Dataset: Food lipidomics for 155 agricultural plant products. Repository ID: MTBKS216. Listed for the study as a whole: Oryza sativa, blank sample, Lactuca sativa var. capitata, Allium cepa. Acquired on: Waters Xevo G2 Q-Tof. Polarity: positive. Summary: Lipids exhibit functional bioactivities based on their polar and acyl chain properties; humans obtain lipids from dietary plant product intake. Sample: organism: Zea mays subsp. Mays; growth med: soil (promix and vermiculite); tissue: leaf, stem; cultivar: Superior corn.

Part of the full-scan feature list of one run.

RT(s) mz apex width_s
813 193.1571 4.9e2 5
814 105.9503 9.0e2 5
816 107.0709 6.3e2 3
816 145.9804 5.0e2 7
819 241.2016 4.9e2 7
821 167.1058 4.6e2 5
822 157.0874 6.8e2 3
824 135.1028 5.7e2 7
825 251.1860 8.1e2 18
825 193.1384 6.9e2 12
825 163.1341 5.4e2 7
826 156.0720 7.8e2 2
827 129.0992 1.2e3 5
828 170.1249 1.6e3 3
828 195.1209 8.2e2 5
829 391.2800 5.0e2 4
830 139.0545 1.2e3 3
830 215.0190 6.0e2 6
830 102.0907 5.8e2 4
831 188.9572 1.8e3 4
831 258.1163 5.5e2 4
831 149.0223 4.9e2 2
831 235.1779 4.8e2 6
831 267.1402 7.3e2 9
832 267.1452 1.1e3 6
832 135.1008 7.8e2 4
832 134.1172 6.9e2 3
832 239.1441 5.5e2 4
833 228.1967 1.3e3 22
836 251.1896 7.9e2 2
838 241.2025 6.3e2 5
839 171.1468 1.1e3 6
842 116.0725 5.8e2 4
843 188.9595 1.8e3 28
843 149.9291 1.8e3 11
844 251.1854 8.0e2 12
844 235.1794 7.3e2 6
844 215.0237 6.5e2 6
846 135.1025 7.8e2 3
846 199.1723 5.0e2 9
847 170.1291 1.4e3 14
847 119.0902 1.1e3 11
848 267.1457 1.3e3 19
849 139.0468 1.9e3 5
849 129.1032 9.9e2 11
851 193.1466 7.0e2 3
852 177.0551 5.2e2 3
852 251.1803 6.5e2 3
852 167.0820 5.1e2 3
853 170.1271 1.7e3 7
855 117.0909 6.7e2 4
856 163.1314 7.1e2 6
857 156.0767 4.6e2 6
857 195.1254 5.8e2 8
858 135.0985 5.8e2 3
861 235.1792 6.8e2 6
862 251.1828 6.4e2 5
862 190.9628 8.6e2 6
864 134.1162 6.0e2 6
